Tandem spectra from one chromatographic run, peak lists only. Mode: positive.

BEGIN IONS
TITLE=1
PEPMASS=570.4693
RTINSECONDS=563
311.2939 100
215.1269 99
568.4171 39
570.4700 31
312.2967 23
216.1310 16
133.0847 11
177.1115 7
371.2267 6
297.2760 6
368.3515 4
199.1299 3
283.2592 3
171.0997 3
313.2977 3
553.4343 3
217.1286 2
END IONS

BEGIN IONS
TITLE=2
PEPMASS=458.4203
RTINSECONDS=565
339.3253 100
340.3284 25
458.4205 13
341.3322 3
308.2937 1
END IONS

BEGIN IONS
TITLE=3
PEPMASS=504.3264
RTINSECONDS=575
504.3258 100
177.1116 6
333.1846 4
415.1841 4
133.0854 4
144.0757 4
END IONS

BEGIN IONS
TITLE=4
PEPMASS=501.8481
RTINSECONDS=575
177.1095 100
333.1840 90
133.0861 77
311.2914 76
397.1696 63
415.1811 41
377.2116 38
END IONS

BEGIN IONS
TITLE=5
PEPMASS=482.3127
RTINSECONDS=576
482.3124 100
177.1112 9
133.0852 8
365.3450 8
333.1852 6
END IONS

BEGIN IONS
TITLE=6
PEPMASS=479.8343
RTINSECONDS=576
133.0848 100
177.1121 72
333.1939 61
END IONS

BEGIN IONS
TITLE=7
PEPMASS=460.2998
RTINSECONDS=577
460.3002 100
311.2931 35
339.3256 29
458.4186 10
177.1076 9
325.3098 9
133.0863 7
340.3279 6
144.0752 6
377.2184 5
271.1955 5
415.1680 5
END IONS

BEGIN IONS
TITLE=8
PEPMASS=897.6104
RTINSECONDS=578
897.6115 100
END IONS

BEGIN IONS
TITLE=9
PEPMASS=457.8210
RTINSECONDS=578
311.2928 100
339.3245 81
352.3571 77
312.2961 42
353.3615 35
340.3297 27
455.3317 19
437.2287 18
END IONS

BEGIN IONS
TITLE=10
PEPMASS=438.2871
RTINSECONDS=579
438.2871 100
437.2352 10
END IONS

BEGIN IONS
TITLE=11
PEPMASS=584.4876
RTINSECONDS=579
311.2938 100
199.1326 74
312.2969 27
584.4883 23
200.1355 12
282.2754 8
109.0994 5
313.3047 4
END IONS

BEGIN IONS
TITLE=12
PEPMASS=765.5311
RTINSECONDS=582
765.5324 100
427.2074 1
END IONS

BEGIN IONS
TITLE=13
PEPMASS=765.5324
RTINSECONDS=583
765.5336 100
455.3314 2
133.0865 1
453.3129 1
184.0720 1
END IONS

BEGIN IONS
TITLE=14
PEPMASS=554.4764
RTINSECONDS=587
311.2933 100
199.1323 92
554.4774 27
312.2964 23
200.1360 10
109.1006 5
313.2970 3
END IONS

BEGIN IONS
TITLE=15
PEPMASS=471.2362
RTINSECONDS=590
471.2348 100
142.9380 20
339.3246 14
391.2766 6
340.3280 5
353.3441 2
392.2816 2
END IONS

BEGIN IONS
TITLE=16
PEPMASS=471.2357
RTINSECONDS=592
471.2353 100
142.9381 14
339.3241 12
340.3289 5
391.2782 4
347.2569 3
END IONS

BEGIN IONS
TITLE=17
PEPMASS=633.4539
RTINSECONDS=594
633.4547 100
144.0777 2
END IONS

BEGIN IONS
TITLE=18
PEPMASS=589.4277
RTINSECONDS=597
589.4269 100
133.0844 3
144.0792 3
166.0873 3
END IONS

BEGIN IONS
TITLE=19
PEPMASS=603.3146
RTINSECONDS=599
603.3146 100
483.3649 8
484.3669 3
523.3675 2
142.9375 2
END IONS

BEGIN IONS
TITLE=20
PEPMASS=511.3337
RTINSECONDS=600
511.3345 100
144.0775 7
177.1127 5
133.0853 5
377.2164 4
221.1396 4
END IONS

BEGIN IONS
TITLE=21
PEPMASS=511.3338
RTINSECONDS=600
511.3335 100
177.1135 8
END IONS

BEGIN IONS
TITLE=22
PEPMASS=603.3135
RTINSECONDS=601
603.3140 100
483.3636 9
523.3628 5
END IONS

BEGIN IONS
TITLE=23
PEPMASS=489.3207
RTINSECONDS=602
489.3204 100
367.3551 21
368.3579 15
144.0742 5
369.3653 5
413.3194 4
487.4604 4
333.1898 4
487.3598 4
END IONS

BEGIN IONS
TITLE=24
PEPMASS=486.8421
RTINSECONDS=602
367.3562 100
368.3566 31
144.0754 16
177.1091 14
481.2551 11
133.0840 10
166.0903 9
333.1844 7
END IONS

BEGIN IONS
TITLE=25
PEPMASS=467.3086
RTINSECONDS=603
467.3088 100
133.0840 7
177.1139 7
437.2360 6
END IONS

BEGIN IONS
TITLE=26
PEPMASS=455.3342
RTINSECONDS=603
455.3329 100
188.1254 10
133.0888 8
END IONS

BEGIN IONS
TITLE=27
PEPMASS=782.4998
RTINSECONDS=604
782.4994 100
779.5486 38
780.5515 30
780.4250 13
779.4181 9
144.0756 8
184.0728 6
177.1114 6
133.0848 6
221.1413 6
166.0898 5
END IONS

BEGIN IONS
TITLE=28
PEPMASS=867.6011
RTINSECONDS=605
867.6011 100
133.0875 1
END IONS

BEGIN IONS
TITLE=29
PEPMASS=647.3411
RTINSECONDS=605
647.3419 100
527.3933 5
567.3846 2
528.3987 1
END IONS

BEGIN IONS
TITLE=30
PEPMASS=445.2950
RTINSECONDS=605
445.2953 100
311.2943 13
END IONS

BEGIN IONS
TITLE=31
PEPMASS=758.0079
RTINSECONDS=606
133.0859 100
184.0716 97
177.1120 78
144.0757 62
221.1360 50
210.1149 47
691.3707 44
188.1019 37
166.0923 28
END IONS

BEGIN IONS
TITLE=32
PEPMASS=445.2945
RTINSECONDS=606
445.2948 100
END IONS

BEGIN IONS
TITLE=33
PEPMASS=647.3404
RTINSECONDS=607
647.3412 100
527.3911 5
567.3878 2
528.3990 1
END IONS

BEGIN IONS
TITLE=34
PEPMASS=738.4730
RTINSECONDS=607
738.4738 100
735.5231 62
736.5260 46
735.3922 45
736.3958 38
166.0886 6
144.0757 4
377.2135 4
210.1160 3
177.1116 3
333.1881 3
221.1381 3
END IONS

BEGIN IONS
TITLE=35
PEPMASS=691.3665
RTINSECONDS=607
691.3667 100
571.4144 4
572.4301 2
177.1107 1
367.1930 1
END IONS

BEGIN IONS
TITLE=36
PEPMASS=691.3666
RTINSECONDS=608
691.3667 100
133.0854 5
571.4194 3
311.2888 2
572.4258 2
144.0780 2
166.0877 2
377.2104 1
611.4075 1
177.1116 1
591.4299 1
END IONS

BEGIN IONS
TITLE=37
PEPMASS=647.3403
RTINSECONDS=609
647.3413 100
527.3939 6
528.4006 2
133.0865 2
567.3763 2
645.3709 2
177.1097 2
END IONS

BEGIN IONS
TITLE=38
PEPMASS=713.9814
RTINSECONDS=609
633.4534 100
133.0858 66
177.1111 34
166.0881 31
144.0757 23
377.2135 16
333.1901 16
634.4543 16
117.0909 13
188.0973 12
END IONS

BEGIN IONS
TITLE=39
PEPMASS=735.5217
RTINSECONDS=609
735.5231 100
184.0732 4
615.4418 4
635.4578 4
177.1123 3
144.0768 3
133.0857 3
616.4476 2
END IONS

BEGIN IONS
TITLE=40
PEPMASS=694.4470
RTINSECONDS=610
694.4479 100
691.4957 62
692.4979 45
691.3668 45
692.3693 27
144.0764 6
177.1112 4
133.0855 3
571.4194 2
210.1166 2
333.1919 2
419.2242 2
188.1016 2
166.0878 2
311.2954 2
END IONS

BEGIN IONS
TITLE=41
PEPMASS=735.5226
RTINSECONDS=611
735.5223 100
184.0727 1
615.4427 1
END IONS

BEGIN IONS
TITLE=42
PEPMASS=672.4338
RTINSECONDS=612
672.4331 100
166.0878 5
589.4275 5
590.4374 4
133.0845 3
333.1877 3
177.1114 3
311.2952 2
377.2147 2
188.1014 2
144.0767 2
283.2671 2
117.0897 1
END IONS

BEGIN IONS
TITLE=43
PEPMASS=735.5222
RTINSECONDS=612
735.5223 100
735.3926 11
END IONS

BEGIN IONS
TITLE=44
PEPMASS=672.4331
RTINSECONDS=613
672.4322 100
283.2627 9
133.0858 6
177.1109 6
284.2654 5
590.4289 5
589.4338 3
144.0768 2
289.1710 2
166.0896 2
591.4286 2
END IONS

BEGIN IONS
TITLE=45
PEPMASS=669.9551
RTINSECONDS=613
283.2630 100
177.1112 53
589.4266 46
133.0851 35
144.0766 34
284.2650 24
166.0873 24
377.2182 21
590.4297 19
221.1336 16
END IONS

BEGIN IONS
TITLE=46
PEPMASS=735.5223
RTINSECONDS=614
735.5213 100
650.9167 2
184.0722 1
133.0880 1
END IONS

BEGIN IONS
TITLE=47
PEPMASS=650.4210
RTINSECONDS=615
647.4703 100
648.4733 57
650.4207 39
144.0764 2
283.2616 2
166.0883 2
647.3430 2
333.1915 1
377.2128 1
255.2316 1
133.0856 1
648.3432 1
END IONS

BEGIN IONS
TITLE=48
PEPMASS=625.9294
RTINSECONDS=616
283.2610 100
255.2303 80
133.0857 64
177.1119 51
284.2655 30
307.2645 28
279.2304 25
613.3354 21
333.1921 20
166.0896 19
256.2351 18
144.0756 18
311.2948 15
421.2385 14
377.2132 14
188.1014 13
210.1161 13
545.4077 13
END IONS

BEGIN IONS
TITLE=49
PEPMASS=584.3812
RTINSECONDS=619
584.3807 100
283.2617 6
133.0854 5
177.1113 4
144.0755 4
166.0889 3
188.0966 3
282.2796 3
377.2185 3
333.1876 2
525.2897 2
221.1352 2
421.2407 2
END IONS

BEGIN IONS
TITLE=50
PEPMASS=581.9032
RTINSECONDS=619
177.1118 100
283.2607 60
133.0855 56
377.2129 43
144.0766 42
166.0862 41
421.2351 28
134.0896 28
282.2773 26
178.1136 19
333.1849 18
326.3277 18
END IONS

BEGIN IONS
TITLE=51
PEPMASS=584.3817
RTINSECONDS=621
584.3803 100
282.2783 13
133.0850 11
177.1108 10
377.2131 8
325.3221 5
333.1850 5
144.0741 5
END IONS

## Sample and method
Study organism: Homo sapiens
Instrument: maXis
This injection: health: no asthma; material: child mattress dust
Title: Mattress Dust
MassIVE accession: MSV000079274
